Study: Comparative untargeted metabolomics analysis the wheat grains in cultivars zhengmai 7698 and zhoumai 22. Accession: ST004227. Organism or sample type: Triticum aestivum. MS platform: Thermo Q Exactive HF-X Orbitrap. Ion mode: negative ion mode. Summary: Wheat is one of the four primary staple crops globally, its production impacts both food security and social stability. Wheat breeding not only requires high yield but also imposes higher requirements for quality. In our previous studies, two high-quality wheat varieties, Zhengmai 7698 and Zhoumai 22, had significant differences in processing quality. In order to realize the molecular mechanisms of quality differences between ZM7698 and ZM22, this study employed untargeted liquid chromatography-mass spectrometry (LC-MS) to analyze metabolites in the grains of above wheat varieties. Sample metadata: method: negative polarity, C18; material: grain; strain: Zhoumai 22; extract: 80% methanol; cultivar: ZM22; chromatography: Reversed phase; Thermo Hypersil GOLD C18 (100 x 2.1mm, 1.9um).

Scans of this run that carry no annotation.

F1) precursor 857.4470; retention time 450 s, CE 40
m/z 81.9445   366; 84.1028   386; 159.1493   423; 277.2191   500; 278.0621   372; 300.9727   999; 301.0128   681; 406.2936   444; 417.2334   641; 459.8187   391; 547.3094   370; 823.7926   641; 849.2987   465.

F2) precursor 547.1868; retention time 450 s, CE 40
m/z 53.9282   119; 300.9719   737; 301.0149   460; 397.9783   147; 461.9457   154; 487.3857   150; 501.1806   999.

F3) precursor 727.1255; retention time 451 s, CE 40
m/z 300.7580   199; 300.9650   362; 301.0076   999; 365.0893   177; 484.3911   178; 710.1641   411.

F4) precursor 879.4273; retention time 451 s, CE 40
m/z 197.9166   200; 300.9818   999; 301.0443   230; 391.3094   267; 457.2010   241; 787.0504   243; 793.6044   250.

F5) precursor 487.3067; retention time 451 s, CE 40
m/z 98.0004   65; 102.9565   88; 109.0585   58; 109.0647   230; 283.2628   252; 300.9675   126; 301.0101   198; 371.3010   133; 417.2300   67; 419.2337   910; 443.3170   285; 487.3066   999.

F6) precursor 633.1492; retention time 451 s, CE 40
m/z 119.9581   84; 127.9563   77; 134.8981   80; 215.0109   999; 229.9724   82; 300.9691   121; 301.0049   195; 305.3218   83.

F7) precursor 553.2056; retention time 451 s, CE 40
m/z 112.9849   324; 201.1025   340; 210.7592   353; 227.0894   317; 247.7566   314; 300.9649   591; 301.0054   917; 312.2253   339; 338.0437   298; 439.2098   305; 444.6599   295; 485.2038   413; 507.2065   999.

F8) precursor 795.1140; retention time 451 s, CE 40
m/z 65.0716   70; 121.9309   71; 125.0232   73; 213.8799   999; 213.9064   354; 300.9775   276; 637.6963   74; 691.4032   99.

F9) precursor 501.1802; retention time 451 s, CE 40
m/z 172.9779   74; 213.7676   66; 213.8369   61; 213.8754   342; 213.9132   137; 221.7500   104; 300.9915   172; 326.9896   59; 405.2711   57; 455.1838   134; 501.1816   999.

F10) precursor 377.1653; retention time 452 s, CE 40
m/z 95.0502   93; 96.9595   103; 104.9528   535; 110.9756   124; 112.9855   125; 171.1036   71; 212.0022   68; 215.9191   674; 234.0101   60; 236.7473   58; 240.9324   295; 251.0267   85; 255.0575   128; 268.9857   79; 279.2295   63; 290.9900   78; 291.2000   111; 296.9982   73; 301.0037   103; 309.1772   111; 309.2130   203; 313.1827   99; 316.9971   98; 328.9875   88; 331.1937   73; 336.9955   80; 340.0851   639; 356.9854   106; 377.1707   999.

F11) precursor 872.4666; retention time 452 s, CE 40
m/z 80.9360   158; 111.1165   190; 300.9742   999; 301.0162   346; 702.8450   168; 710.3058   424.

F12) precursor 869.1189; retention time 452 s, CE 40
m/z 105.0622   276; 237.9117   301; 263.1858   298; 264.9165   293; 300.9749   999; 301.0199   428; 301.0281   292; 358.0678   270; 491.0576   265; 810.1989   339.

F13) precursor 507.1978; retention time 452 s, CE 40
m/z 71.0127   69; 115.0026   198; 136.9846   51; 299.2016   30; 301.2180   77; 421.2011   29; 439.2103   709; 507.1980   999.

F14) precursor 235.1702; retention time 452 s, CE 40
m/z 53.9511   14; 59.0001   13; 59.0131   16; 116.9955   23; 128.9956   20; 138.9300   42; 166.9258   57; 166.9936   36; 194.9896   58; 214.9928   90; 217.1615   18; 219.8232   53; 235.1703   999.

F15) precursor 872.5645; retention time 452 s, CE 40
m/z 84.0351   212; 112.9851   343; 300.9690   759; 301.0122   999; 308.7986   237; 342.3821   242; 710.0145   357; 710.1344   359.

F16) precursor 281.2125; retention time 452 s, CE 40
m/z 59.0131   42; 66.9189   38; 82.9234   45; 116.9958   79; 166.9932   91; 171.1034   51; 177.0162   50; 181.1264   58; 185.8543   46; 190.9946   60; 195.1396   61; 204.9917   64; 212.9987   53; 232.9854   67; 240.9931   359; 252.9898   57; 260.9981   251; 263.2061   162; 281.2164   999.

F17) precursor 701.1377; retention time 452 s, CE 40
m/z 73.9822   204; 153.1755   212; 281.0054   260; 300.9705   999; 301.0133   801; 304.0616   236; 350.8394   233.

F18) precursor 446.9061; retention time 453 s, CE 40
m/z 146.9603   470; 174.9555   999; 215.2190   96; 242.9434   504; 310.9305   76.

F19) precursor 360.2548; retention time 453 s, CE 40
m/z 66.0578   43; 84.0450   45; 136.9696   47; 229.1988   53; 247.2067   475; 290.2131   321; 292.2054   56; 300.9941   312; 314.1847   105; 360.2549   999.

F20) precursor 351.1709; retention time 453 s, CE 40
m/z 108.9894   60; 173.0035   58; 188.0039   55; 224.9999   66; 239.2035   57; 247.0005   57; 283.1931   85; 290.9914   198; 293.2151   133; 300.9834   425; 302.9898   86; 310.9955   101; 330.9935   96; 351.1722   999.

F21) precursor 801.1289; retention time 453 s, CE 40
m/z 301.0006   999; 306.9317   130; 710.5006   195; 710.6270   225.

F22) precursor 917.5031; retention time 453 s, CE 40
m/z 73.7012   114; 112.2055   104; 152.2214   103; 152.4154   105; 300.9888   999; 710.3329   138; 710.4535   228.

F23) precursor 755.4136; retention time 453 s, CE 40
m/z 66.9136   59; 103.9991   62; 157.1264   74; 213.9240   999; 259.3088   76; 300.9751   224; 301.0183   137; 321.1557   66; 377.1635   76; 727.5030   84.

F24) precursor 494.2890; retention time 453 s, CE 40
m/z 50.0660   173; 78.9582   293; 105.1372   178; 184.2112   188; 202.7864   190; 213.8687   255; 213.9028   992; 213.9443   780; 213.9805   231; 244.7479   183; 297.2469   778; 300.9856   564; 494.2870   999.

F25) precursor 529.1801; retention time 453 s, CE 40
m/z 136.9846   440; 208.1306   66; 300.9815   127; 301.2178   82; 342.1912   85; 359.9312   69; 386.0121   80; 405.0134   79; 461.1916   663; 529.1796   999.

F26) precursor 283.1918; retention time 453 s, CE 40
m/z 52.0181   61; 159.1787   101; 166.9939   132; 183.0136   176; 210.2552   69; 214.9949   151; 216.9917   201; 235.0018   89; 239.2013   407; 242.9860   90; 243.0096   114; 262.9973   278; 266.9671   81; 283.1918   999.

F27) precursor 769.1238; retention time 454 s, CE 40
m/z 78.9586   158; 87.0204   40; 152.9960   99; 163.9174   44; 215.7695   46; 279.2332   999; 281.2526   197; 289.3596   48; 300.9771   212; 316.0015   45; 366.7964   58; 389.7614   51; 711.2357   97; 728.2580   55.

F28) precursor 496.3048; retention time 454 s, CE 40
m/z 78.9580   170; 155.1451   53; 215.9451   94; 224.0690   78; 225.2211   61; 271.1963   44; 271.2279   999; 496.3047   893.

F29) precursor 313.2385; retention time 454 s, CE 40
m/z 59.0131   136; 74.9900   222; 91.0209   999; 127.1132   163; 140.9975   140; 141.0928   187; 141.1290   208; 146.9611   252; 157.0881   215; 171.1041   478; 174.9580   339; 176.9617   436; 183.1401   278; 201.1146   286; 202.9196   133; 223.9659   132; 252.9938   393; 264.9929   218; 273.0002   495; 277.2191   202; 292.9877   171; 293.0010   150; 295.2324   549; 301.0051   555.

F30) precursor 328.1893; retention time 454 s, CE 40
m/z 85.0730   16; 91.0724   18; 117.9577   16; 136.1136   30; 209.1064   21; 221.7512   31; 232.1735   25; 260.2016   323; 300.9850   34; 328.1896   999.

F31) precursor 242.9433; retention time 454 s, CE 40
m/z 118.9651   156; 146.9602   739; 174.9554   999.

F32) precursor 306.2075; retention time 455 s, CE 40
m/z 97.1146   16; 102.9556   88; 112.9858   23; 125.0975   40; 136.1120   162; 146.9617   46; 147.9660   25; 174.9565   34; 175.9603   40; 190.1262   22; 208.1363   42; 244.2094   26; 262.2217   65; 270.1887   19; 288.1967   189; 300.9876   107; 306.2079   999.

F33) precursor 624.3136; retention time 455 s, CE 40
m/z 52.0025   206; 112.9854   549; 141.8802   207; 301.0051   999; 399.2915   219; 406.1316   248; 426.9824   274; 622.1617   212.

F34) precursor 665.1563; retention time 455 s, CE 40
m/z 93.0457   124; 123.8362   193; 155.8256   169; 162.1231   144; 168.0192   179; 300.9791   999; 301.0219   302; 362.9048   154; 597.1719   171.

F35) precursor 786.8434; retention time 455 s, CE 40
m/z 113.9253   193; 116.9705   178; 300.9660   690; 301.0112   999; 581.6560   198; 710.6145   444; 710.7450   375.

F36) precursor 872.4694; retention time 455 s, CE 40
m/z 68.0674   134; 214.7877   999; 214.8143   924; 301.0014   435; 484.3382   142.

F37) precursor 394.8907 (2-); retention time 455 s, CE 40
m/z 55.4046   108; 56.0429   141; 56.1731   105; 56.8320   121; 60.5038   109; 83.1162   112; 102.9479   814; 146.9376   999; 190.9276   901; 197.0040   130; 202.5380   107; 214.7781   443; 214.8155   394; 215.7263   103; 221.7217   218; 221.7433   237; 258.9178   158; 300.9819   258; 303.0064   114; 314.9896   270; 334.9966   163; 354.9893   126; 374.9948   233.

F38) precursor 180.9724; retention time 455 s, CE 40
m/z 112.9846   999.

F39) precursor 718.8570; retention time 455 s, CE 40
m/z 94.8893   141; 300.9802   999; 305.6923   145; 374.3350   163; 471.5727   175; 709.8746   202; 709.9909   324.

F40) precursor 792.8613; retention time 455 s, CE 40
m/z 124.0004   98; 145.1707   98; 203.0785   109; 216.0257   999; 225.8565   121; 300.9899   276; 597.2687   104.
